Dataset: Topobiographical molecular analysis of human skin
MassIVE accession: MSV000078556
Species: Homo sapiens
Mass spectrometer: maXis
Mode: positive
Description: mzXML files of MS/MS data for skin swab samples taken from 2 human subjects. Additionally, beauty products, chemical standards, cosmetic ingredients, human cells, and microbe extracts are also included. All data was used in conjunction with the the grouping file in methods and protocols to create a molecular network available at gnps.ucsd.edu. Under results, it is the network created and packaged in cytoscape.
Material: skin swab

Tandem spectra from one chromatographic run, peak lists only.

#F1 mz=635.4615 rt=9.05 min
(115.109) 613 | (117.092) 520 | (173.148) 653 | (283.263) 627 | (298.737) 653 | (337.101) 520 | (365.144) 560 | (441.299) 693 |
(626.975) 1000 | (632.571) 760

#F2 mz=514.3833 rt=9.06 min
(109.063) 159 | (175.013) 792 | (176.019) 199 | (177.089) 268 | (181.046) 309 | (199.058) 232 | (255.121) 1000 | (329.182) 224 |
(469.340) 219 | (470.350) 146

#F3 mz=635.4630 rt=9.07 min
(115.108) 814 | (117.089) 367 | (173.151) 676 | (283.261) 372 | (298.738) 356 | (347.273) 346 | (626.971) 979 | (627.472) 1000 |
(627.974) 505 | (632.579) 628

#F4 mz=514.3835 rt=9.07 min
(109.061) 176 | (175.013) 1000 | (176.018) 125 | (181.047) 457 | (199.058) 585 | (255.119) 746 | (315.171) 221 | (329.182) 188 |
(367.243) 137 | (469.339) 379

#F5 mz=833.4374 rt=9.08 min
(137.105) 38 | (365.133) 1000 | (366.136) 358 | (367.140) 96 | (408.249) 58 | (441.292) 39 | (491.318) 65 | (519.360) 203 |
(520.370) 65 | (652.581) 58

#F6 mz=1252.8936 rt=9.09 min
(115.111) 1000 | (151.937) 591 | (192.983) 568 | (283.299) 546 | (307.187) 1000 | (327.212) 568 | (421.160) 591 | (700.451) 682 |
(701.478) 614 | (728.488) 591

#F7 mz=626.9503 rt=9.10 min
(117.087) 304 | (173.149) 275 | (175.131) 142 | (269.716) 146 | (283.261) 117 | (336.753) 125 | (341.262) 223 | (424.358) 134 |
(623.436) 1000 | (624.435) 296

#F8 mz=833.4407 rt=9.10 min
(281.252) 52 | (321.108) 98 | (337.108) 54 | (365.134) 1000 | (366.134) 335 | (367.142) 56 | (519.359) 62 | (829.579) 78 |
(829.624) 72 | (831.608) 92

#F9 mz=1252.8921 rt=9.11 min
(97.102) 461 | (115.114) 961 | (162.096) 461 | (173.152) 1000 | (223.171) 461 | (233.217) 481 | (235.136) 442 | (251.234) 442 |
(338.306) 596 | (701.469) 481

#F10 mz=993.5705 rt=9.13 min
(313.236) 783 | (481.275) 558 | (535.320) 517 | (569.252) 717 | (681.381) 775 | (735.431) 950 | (881.492) 1000 | (882.488) 425 |
(883.479) 492 | (989.678) 433

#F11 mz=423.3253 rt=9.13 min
(133.084) 741 | (149.043) 815 | (150.020) 963 | (172.141) 1000 | (275.158) 778 | (283.149) 815 | (284.255) 778 | (377.321) 852 |
(404.371) 778 | (405.321) 815

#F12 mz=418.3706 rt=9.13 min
(145.117) 93 | (149.022) 224 | (150.022) 59 | (163.131) 48 | (171.136) 69 | (239.234) 67 | (283.260) 1000 | (284.263) 182 |
(337.097) 43 | (386.787) 41

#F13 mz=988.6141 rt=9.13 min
(101.060) 344 | (129.050) 319 | (201.111) 319 | (313.235) 1000 | (481.271) 353 | (513.343) 386 | (535.315) 336 | (681.370) 580 |
(735.422) 353 | (985.685) 471

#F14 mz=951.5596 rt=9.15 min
(175.013) 695 | (201.107) 1000 | (233.177) 509 | (273.169) 627 | (348.278) 542 | (365.131) 780 | (469.340) 661 | (485.350) 560 |
(495.255) 797 | (879.530) 695

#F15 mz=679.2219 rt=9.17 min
(141.111) 85 | (233.073) 70 | (283.264) 152 | (284.264) 103 | (337.103) 695 | (338.106) 127 | (365.134) 1000 | (366.135) 351 |
(367.140) 77 | (676.614) 102

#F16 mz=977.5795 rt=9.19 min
(273.165) 1000 | (337.305) 672 | (365.135) 590 | (441.210) 705 | (495.248) 852 | (537.361) 492 | (641.320) 787 | (695.351) 590 |
(975.658) 639 | (975.725) 967

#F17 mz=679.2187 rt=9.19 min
(283.262) 196 | (284.260) 78 | (297.275) 112 | (337.102) 638 | (338.104) 199 | (339.109) 72 | (365.134) 1000 | (366.141) 258 |
(676.608) 172 | (677.607) 104

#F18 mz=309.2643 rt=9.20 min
(99.045) 760 | (109.100) 1000 | (155.105) 880 | (223.099) 800 | (307.149) 800 | (307.187) 760

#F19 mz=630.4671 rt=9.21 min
(215.125) 152 | (255.194) 154 | (283.260) 321 | (284.265) 113 | (327.248) 98 | (341.265) 1000 | (342.269) 142 | (469.315) 147 |
(613.463) 437 | (614.466) 116

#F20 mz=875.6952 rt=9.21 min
(309.277) 83 | (337.105) 154 | (427.375) 60 | (428.375) 59 | (449.357) 1000 | (450.361) 293 | (451.361) 90 | (561.410) 85 |
(872.139) 52 | (873.633) 43

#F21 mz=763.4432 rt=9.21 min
(283.258) 155 | (337.102) 741 | (338.105) 155 | (348.285) 113 | (365.141) 101 | (395.381) 89 | (449.359) 1000 | (450.358) 318 |
(451.360) 95 | (761.616) 131

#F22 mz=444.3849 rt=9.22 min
(121.097) 22 | (145.121) 68 | (163.134) 44 | (309.277) 1000 | (310.281) 252 | (311.281) 23 | (427.376) 104 | (428.376) 45 |
(441.297) 21

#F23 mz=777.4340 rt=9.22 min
(175.013) 328 | (177.088) 793 | (297.278) 448 | (328.116) 371 | (378.200) 328 | (417.191) 1000 | (418.192) 405 | (497.150) 431 |
(637.317) 397 | (775.554) 397

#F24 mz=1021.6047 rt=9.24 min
(107.961) 553 | (129.054) 447 | (327.253) 412 | (496.297) 400 | (569.251) 600 | (695.399) 706 | (749.444) 753 | (750.444) 694 |
(895.510) 1000 | (1017.692) 506

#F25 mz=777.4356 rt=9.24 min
(111.044) 328 | (175.013) 352 | (177.089) 703 | (297.276) 359 | (337.096) 328 | (377.191) 1000 | (399.173) 836 | (417.188) 594 |
(418.190) 430 | (497.151) 570

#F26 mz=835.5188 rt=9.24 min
(225.186) 494 | (283.250) 396 | (309.277) 407 | (310.280) 450 | (311.294) 461 | (365.132) 1000 | (366.135) 615 | (495.302) 352 |
(709.413) 396 | (833.518) 582

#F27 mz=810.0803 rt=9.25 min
(101.092) 183 | (115.109) 356 | (117.091) 192 | (173.149) 452 | (231.189) 237 | (283.261) 557 | (284.261) 178 | (365.134) 1000 |
(366.138) 384 | (807.515) 183

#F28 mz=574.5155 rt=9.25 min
(227.194) 231 | (255.231) 367 | (256.230) 158 | (261.109) 179 | (283.260) 1000 | (284.263) 295 | (337.107) 419 | (365.132) 188 |
(557.510) 248 | (558.522) 141

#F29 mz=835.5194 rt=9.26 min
(365.134) 883 | (495.295) 544 | (509.308) 588 | (563.347) 647 | (709.410) 1000 | (710.422) 515 | (831.555) 544 | (831.600) 765 |
(833.545) 853 | (833.629) 883

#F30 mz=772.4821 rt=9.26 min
(177.089) 380 | (337.103) 331 | (338.106) 192 | (365.132) 149 | (377.194) 1000 | (378.197) 344 | (417.188) 227 | (561.443) 120 |
(755.485) 513 | (756.484) 523

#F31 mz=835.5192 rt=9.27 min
(328.253) 342 | (365.131) 532 | (495.294) 450 | (563.352) 369 | (564.360) 351 | (709.413) 1000 | (710.412) 567 | (831.608) 586 |
(832.610) 405 | (833.532) 405

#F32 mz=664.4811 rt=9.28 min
(115.110) 628 | (117.089) 488 | (173.152) 909 | (175.014) 389 | (231.191) 389 | (269.720) 413 | (365.135) 901 | (655.991) 430 |
(656.498) 1000 | (656.990) 884

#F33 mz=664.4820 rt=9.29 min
(115.110) 239 | (117.089) 329 | (173.150) 482 | (231.193) 180 | (365.135) 348 | (366.140) 136 | (655.995) 1000 | (656.503) 625 |
(656.998) 149 | (658.470) 396

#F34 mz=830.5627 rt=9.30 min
(111.041) 573 | (255.195) 420 | (341.268) 677 | (365.133) 718 | (509.316) 492 | (541.372) 1000 | (669.419) 411 | (709.417) 645 |
(813.575) 871 | (828.633) 669

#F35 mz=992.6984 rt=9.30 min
(105.067) 338 | (107.083) 261 | (277.215) 338 | (295.225) 275 | (335.219) 852 | (351.250) 275 | (365.137) 246 | (663.477) 254 |
(685.462) 1000 | (989.701) 282

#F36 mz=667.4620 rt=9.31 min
(115.110) 99 | (117.089) 57 | (173.151) 97 | (231.194) 43 | (365.135) 36 | (655.993) 64 | (656.497) 68 | (664.509) 1000 |
(665.010) 634 | (665.511) 261

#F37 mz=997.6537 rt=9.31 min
(335.215) 911 | (336.223) 351 | (337.103) 366 | (375.250) 358 | (635.441) 351 | (685.465) 1000 | (686.465) 418 | (992.754) 463 |
(993.747) 620 | (994.743) 612

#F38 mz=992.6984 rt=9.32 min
(97.065) 309 | (105.066) 321 | (125.095) 346 | (309.292) 568 | (365.132) 444 | (561.450) 333 | (611.465) 383 | (685.457) 1000 |
(686.466) 494 | (835.553) 482

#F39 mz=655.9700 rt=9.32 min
(125.093) 627 | (173.152) 1000 | (231.191) 706 | (243.176) 490 | (309.277) 872 | (341.265) 480 | (401.228) 725 | (652.418) 784 |
(653.508) 588 | (653.556) 530

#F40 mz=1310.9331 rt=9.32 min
(115.111) 1000 | (193.047) 733 | (313.091) 866 | (397.396) 900 | (408.901) 900 | (411.377) 833 | (549.238) 766 | (585.821) 799 |
(605.466) 766 | (1308.993) 833

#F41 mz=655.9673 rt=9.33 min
(115.112) 579 | (173.151) 1000 | (231.191) 684 | (233.171) 374 | (269.718) 433 | (281.244) 368 | (298.738) 333 | (309.276) 965 |
(652.507) 421 | (653.524) 561

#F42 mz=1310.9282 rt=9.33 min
(115.112) 1000 | (117.092) 904 | (165.119) 462 | (175.130) 462 | (341.022) 423 | (365.224) 462 | (595.321) 481 | (617.528) 442 |
(648.488) 462 | (668.430) 442

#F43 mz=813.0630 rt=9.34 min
(115.111) 178 | (117.090) 197 | (173.151) 380 | (283.259) 183 | (365.134) 673 | (366.132) 183 | (809.612) 861 | (810.114) 1000 |
(810.619) 944 | (811.124) 327

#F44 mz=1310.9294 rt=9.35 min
(99.077) 433 | (107.964) 383 | (115.113) 717 | (117.093) 400 | (127.076) 417 | (184.885) 383 | (233.168) 400 | (634.481) 383 |
(635.451) 1000 | (898.219) 383

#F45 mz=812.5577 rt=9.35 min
(115.109) 122 | (117.089) 134 | (173.153) 226 | (341.271) 85 | (365.131) 142 | (499.347) 93 | (808.696) 82 | (809.616) 794 |
(810.117) 1000 | (810.622) 593

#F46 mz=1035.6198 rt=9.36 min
(317.175) 1000 | (599.284) 561 | (599.444) 546 | (601.455) 773 | (603.499) 712 | (685.470) 591 | (909.517) 743 | (910.524) 530 |
(1031.713) 879 | (1033.654) 940

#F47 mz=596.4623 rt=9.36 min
(109.097) 131 | (133.100) 141 | (167.103) 131 | (195.102) 176 | (277.177) 381 | (295.189) 647 | (411.358) 1000 | (412.364) 205 |
(593.505) 269 | (594.505) 154

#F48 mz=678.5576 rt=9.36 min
(239.166) 58 | (255.230) 329 | (283.261) 372 | (284.265) 85 | (337.101) 544 | (338.104) 74 | (365.134) 1000 | (366.140) 204 |
(643.420) 70 | (676.604) 67

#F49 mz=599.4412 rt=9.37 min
(107.049) 58 | (195.099) 80 | (267.232) 70 | (277.181) 51 | (295.189) 265 | (296.192) 73 | (365.137) 59 | (411.361) 1000 |
(412.362) 394 | (413.369) 55

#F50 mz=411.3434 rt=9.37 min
(95.085) 750 | (107.044) 687 | (131.089) 781 | (176.156) 719 | (195.117) 781 | (229.193) 781 | (246.234) 750 | (329.296) 687 |
(339.319) 875 | (409.351) 1000

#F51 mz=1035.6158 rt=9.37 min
(317.164) 395 | (341.270) 383 | (495.293) 580 | (505.353) 407 | (695.390) 444 | (764.454) 370 | (909.517) 1000 | (910.517) 494 |
(1032.727) 432 | (1033.632) 728

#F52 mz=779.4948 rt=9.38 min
(141.110) 737 | (255.223) 684 | (261.107) 754 | (270.247) 579 | (283.265) 649 | (297.275) 614 | (337.099) 912 | (411.359) 561 |
(441.207) 684 | (777.461) 1000

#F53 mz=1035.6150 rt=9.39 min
(337.102) 476 | (589.487) 439 | (685.457) 537 | (709.413) 634 | (764.466) 415 | (835.561) 402 | (909.519) 1000 | (910.500) 439 |
(1031.707) 793 | (1033.675) 878

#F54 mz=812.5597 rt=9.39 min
(115.110) 225 | (173.151) 128 | (231.194) 142 | (283.263) 159 | (323.110) 89 | (341.268) 118 | (365.135) 249 | (809.615) 886 |
(810.115) 1000 | (810.617) 407

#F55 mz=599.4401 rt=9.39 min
(255.236) 200 | (261.111) 131 | (278.178) 107 | (302.160) 103 | (309.276) 107 | (365.133) 255 | (411.360) 1000 | (412.364) 338 |
(581.442) 114 | (585.435) 117

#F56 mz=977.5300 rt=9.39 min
(423.202) 261 | (527.224) 408 | (527.317) 254 | (528.224) 373 | (562.453) 261 | (578.306) 289 | (599.282) 796 | (617.295) 1000 |
(836.559) 331 | (975.714) 472

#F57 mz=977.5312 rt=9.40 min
(177.089) 248 | (365.131) 302 | (527.224) 532 | (533.419) 260 | (599.281) 1000 | (600.283) 278 | (617.292) 550 | (618.296) 414 |
(634.516) 254 | (697.252) 260

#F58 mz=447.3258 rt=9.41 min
(121.026) 207 | (139.107) 84 | (141.163) 92 | (149.020) 1000 | (150.025) 88 | (167.033) 506 | (168.037) 96 | (307.178) 138 |
(313.215) 88 | (445.356) 88

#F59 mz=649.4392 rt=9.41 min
(107.969) 213 | (113.061) 119 | (231.203) 111 | (237.193) 111 | (337.101) 1000 | (561.442) 192 | (562.457) 285 | (646.544) 119 |
(647.427) 115 | (647.471) 196

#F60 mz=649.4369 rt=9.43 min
(130.062) 106 | (149.125) 106 | (151.118) 114 | (267.124) 110 | (337.102) 1000 | (338.105) 232 | (339.107) 134 | (379.240) 150 |
(561.444) 248 | (647.433) 154

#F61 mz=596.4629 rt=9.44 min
(153.089) 88 | (183.100) 429 | (184.102) 156 | (195.099) 174 | (213.113) 107 | (277.178) 260 | (293.171) 99 | (295.188) 1000 |
(296.188) 351 | (593.505) 103

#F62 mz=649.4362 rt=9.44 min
(255.230) 109 | (270.703) 96 | (297.289) 106 | (299.280) 96 | (337.103) 1000 | (338.105) 252 | (361.236) 189 | (561.445) 106 |
(647.481) 162 | (647.535) 99

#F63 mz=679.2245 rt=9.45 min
(337.103) 793 | (338.104) 147 | (339.115) 73 | (365.134) 1000 | (366.136) 337 | (367.138) 114 | (663.452) 105 | (675.512) 81 |
(677.528) 100 | (677.564) 153

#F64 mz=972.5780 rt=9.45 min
(105.032) 519 | (177.089) 565 | (255.160) 454 | (527.226) 602 | (577.303) 852 | (599.280) 657 | (617.291) 954 | (955.591) 1000 |
(957.592) 472 | (970.780) 491

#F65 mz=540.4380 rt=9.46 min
(101.061) 74 | (113.061) 68 | (129.054) 74 | (133.100) 106 | (175.111) 86 | (193.120) 335 | (194.125) 72 | (211.132) 1000 |
(212.133) 134 | (522.489) 91

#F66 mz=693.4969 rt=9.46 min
(117.091) 107 | (173.151) 93 | (255.228) 67 | (256.236) 54 | (283.263) 61 | (381.103) 64 | (685.526) 59 | (690.612) 69 |
(691.628) 59 | (693.492) 1000

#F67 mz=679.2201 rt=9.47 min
(95.083) 55 | (283.261) 82 | (337.103) 469 | (338.106) 142 | (365.135) 1000 | (366.138) 176 | (675.523) 45 | (676.522) 71 |
(677.517) 62 | (677.553) 88

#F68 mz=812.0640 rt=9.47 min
(115.110) 227 | (117.090) 267 | (173.151) 403 | (231.192) 157 | (233.170) 170 | (283.261) 416 | (365.134) 284 | (366.141) 242 |
(809.612) 1000 | (810.117) 855

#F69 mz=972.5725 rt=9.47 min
(105.029) 246 | (141.112) 333 | (153.029) 222 | (177.087) 351 | (577.301) 1000 | (578.304) 287 | (599.281) 620 | (617.311) 275 |
(955.595) 374 | (956.593) 310

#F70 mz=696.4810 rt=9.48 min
(173.152) 112 | (174.153) 97 | (231.192) 97 | (309.276) 107 | (381.104) 98 | (685.513) 98 | (686.023) 88 | (693.527) 858 |
(694.031) 1000 | (694.527) 380

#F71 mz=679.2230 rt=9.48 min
(283.258) 65 | (337.103) 562 | (338.106) 94 | (339.112) 58 | (365.132) 1000 | (366.134) 208 | (367.139) 66 | (379.250) 76 |
(675.519) 100 | (677.567) 118

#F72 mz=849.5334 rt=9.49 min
(273.192) 284 | (283.259) 1000 | (317.939) 275 | (365.133) 392 | (509.305) 549 | (587.502) 275 | (846.626) 343 | (847.117) 373 |
(847.529) 275 | (847.631) 382

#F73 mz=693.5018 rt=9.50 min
(115.110) 434 | (117.090) 430 | (173.152) 1000 | (231.196) 381 | (233.172) 294 | (685.015) 416 | (685.525) 653 | (687.509) 276 |
(689.506) 246 | (691.519) 342

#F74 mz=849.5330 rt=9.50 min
(283.260) 791 | (341.256) 672 | (342.264) 522 | (509.306) 672 | (510.311) 492 | (535.467) 567 | (723.429) 1000 | (724.432) 567 |
(847.552) 463 | (847.608) 656

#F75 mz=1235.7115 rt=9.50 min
(202.115) 610 | (277.226) 610 | (325.271) 683 | (361.223) 561 | (417.201) 586 | (563.500) 561 | (673.466) 658 | (1037.687) 658 |
(1230.814) 1000 | (1232.821) 658

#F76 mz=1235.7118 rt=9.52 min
(129.054) 769 | (311.286) 577 | (329.151) 731 | (365.130) 846 | (589.476) 539 | (730.516) 519 | (749.461) 673 | (896.820) 539 |
(1231.806) 1000 | (1233.704) 615

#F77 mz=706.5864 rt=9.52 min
(227.200) 53 | (261.109) 44 | (281.245) 57 | (283.263) 131 | (284.269) 42 | (309.277) 63 | (311.290) 53 | (365.134) 1000 |
(366.140) 274 | (704.618) 69

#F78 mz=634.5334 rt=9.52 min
(199.169) 161 | (255.231) 1000 | (256.233) 250 | (283.260) 529 | (284.267) 339 | (311.292) 200 | (433.362) 161 | (631.503) 143 |
(632.484) 139 | (632.581) 318

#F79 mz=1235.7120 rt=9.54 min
(300.059) 474 | (365.136) 847 | (522.233) 491 | (587.460) 661 | (589.479) 1000 | (673.456) 491 | (963.564) 441 | (1109.601) 458 |
(1231.948) 678 | (1232.826) 559

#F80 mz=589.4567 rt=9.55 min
(133.093) 156 | (215.122) 145 | (241.216) 237 | (255.228) 462 | (281.241) 258 | (283.264) 866 | (284.266) 183 | (285.261) 167 |
(571.527) 177 | (587.461) 1000

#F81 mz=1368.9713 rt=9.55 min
(281.229) 727 | (287.084) 758 | (309.279) 697 | (359.032) 970 | (411.358) 849 | (485.344) 788 | (739.554) 727 | (775.605) 1000 |
(802.553) 727 | (887.543) 727

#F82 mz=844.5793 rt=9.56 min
(111.043) 1000 | (129.055) 423 | (215.126) 453 | (341.269) 958 | (342.271) 547 | (365.138) 753 | (555.387) 474 | (723.434) 567 |
(827.586) 443 | (828.583) 680

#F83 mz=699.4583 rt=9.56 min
(173.152) 90 | (174.152) 49 | (185.134) 49 | (309.276) 210 | (371.239) 39 | (696.009) 836 | (696.510) 1000 | (697.010) 482 |
(697.510) 204 | (697.626) 50

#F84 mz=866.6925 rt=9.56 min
(255.232) 572 | (277.180) 177 | (283.258) 1000 | (297.252) 238 | (337.103) 354 | (339.328) 177 | (365.142) 306 | (863.600) 320 |
(864.176) 218 | (864.656) 245

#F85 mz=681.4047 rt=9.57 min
(115.110) 54 | (214.154) 54 | (231.192) 74 | (337.104) 491 | (337.309) 83 | (338.105) 62 | (338.311) 52 | (365.135) 1000 |
(366.136) 385 | (367.136) 71

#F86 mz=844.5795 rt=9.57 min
(111.043) 434 | (129.054) 584 | (215.127) 532 | (341.267) 1000 | (342.276) 370 | (509.301) 283 | (555.389) 312 | (557.299) 283 |
(828.589) 289 | (829.590) 300

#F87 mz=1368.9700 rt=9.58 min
(115.113) 575 | (116.113) 950 | (147.112) 650 | (173.147) 1000 | (307.119) 625 | (629.515) 725 | (635.458) 575 | (653.334) 575 |
(799.667) 750 | (840.751) 600

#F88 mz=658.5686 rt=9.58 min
(130.158) 92 | (177.087) 121 | (309.276) 1000 | (310.281) 161 | (459.366) 113 | (460.367) 95 | (589.480) 163 | (642.570) 92 |
(655.413) 80 | (656.488) 104

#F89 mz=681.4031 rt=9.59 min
(115.108) 42 | (173.151) 44 | (177.088) 42 | (233.172) 42 | (337.103) 476 | (338.106) 130 | (338.312) 38 | (365.135) 1000 |
(366.136) 177 | (679.526) 42

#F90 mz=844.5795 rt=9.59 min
(129.053) 255 | (215.125) 459 | (341.268) 1000 | (342.267) 245 | (429.242) 266 | (509.311) 250 | (555.387) 334 | (701.442) 292 |
(723.424) 453 | (827.585) 490

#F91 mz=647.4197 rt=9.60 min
(189.148) 385 | (213.072) 482 | (254.069) 397 | (255.231) 542 | (269.247) 434 | (337.104) 1000 | (341.258) 422 | (355.288) 373 |
(589.472) 602 | (645.477) 867

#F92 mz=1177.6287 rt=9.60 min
(313.267) 254 | (337.273) 279 | (647.444) 246 | (728.327) 295 | (799.385) 1000 | (800.387) 418 | (801.402) 402 | (817.406) 631 |
(1037.529) 311 | (1038.532) 443

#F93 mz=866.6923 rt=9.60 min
(155.106) 212 | (255.230) 765 | (256.233) 455 | (283.260) 932 | (311.290) 599 | (337.099) 1000 | (365.131) 394 | (609.354) 220 |
(863.575) 205 | (864.698) 288

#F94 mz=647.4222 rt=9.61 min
(139.073) 145 | (213.074) 373 | (231.081) 168 | (255.229) 241 | (309.272) 155 | (310.134) 241 | (337.103) 1000 | (384.209) 164 |
(455.333) 273 | (645.463) 359

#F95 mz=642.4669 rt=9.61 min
(153.051) 255 | (161.059) 312 | (235.058) 271 | (253.068) 583 | (309.131) 834 | (327.142) 1000 | (383.202) 542 | (384.207) 449 |
(439.265) 425 | (552.399) 247

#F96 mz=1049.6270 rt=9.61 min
(129.051) 679 | (183.106) 457 | (709.419) 481 | (769.433) 531 | (923.533) 888 | (924.549) 1000 | (1045.723) 555 | (1046.779) 481 |
(1047.651) 432 | (1047.714) 432

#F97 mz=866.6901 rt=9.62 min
(255.228) 1000 | (256.236) 163 | (283.263) 296 | (337.102) 178 | (365.128) 136 | (529.417) 117 | (598.141) 110 | (863.610) 110 |
(863.665) 106 | (864.640) 193

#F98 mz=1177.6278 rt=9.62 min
(311.260) 400 | (587.465) 384 | (616.502) 304 | (649.459) 344 | (727.321) 336 | (799.389) 1000 | (800.386) 400 | (817.388) 624 |
(1037.510) 448 | (1038.558) 296

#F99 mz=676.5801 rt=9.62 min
(163.072) 132 | (255.229) 341 | (269.245) 129 | (283.260) 445 | (309.273) 99 | (337.103) 477 | (338.105) 114 | (365.133) 1000 |
(366.136) 262 | (589.477) 106

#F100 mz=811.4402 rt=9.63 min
(173.155) 43 | (233.173) 50 | (243.939) 50 | (283.260) 81 | (365.133) 1000 | (366.137) 251 | (367.134) 84 | (587.468) 55 |
(808.683) 147 | (809.635) 110
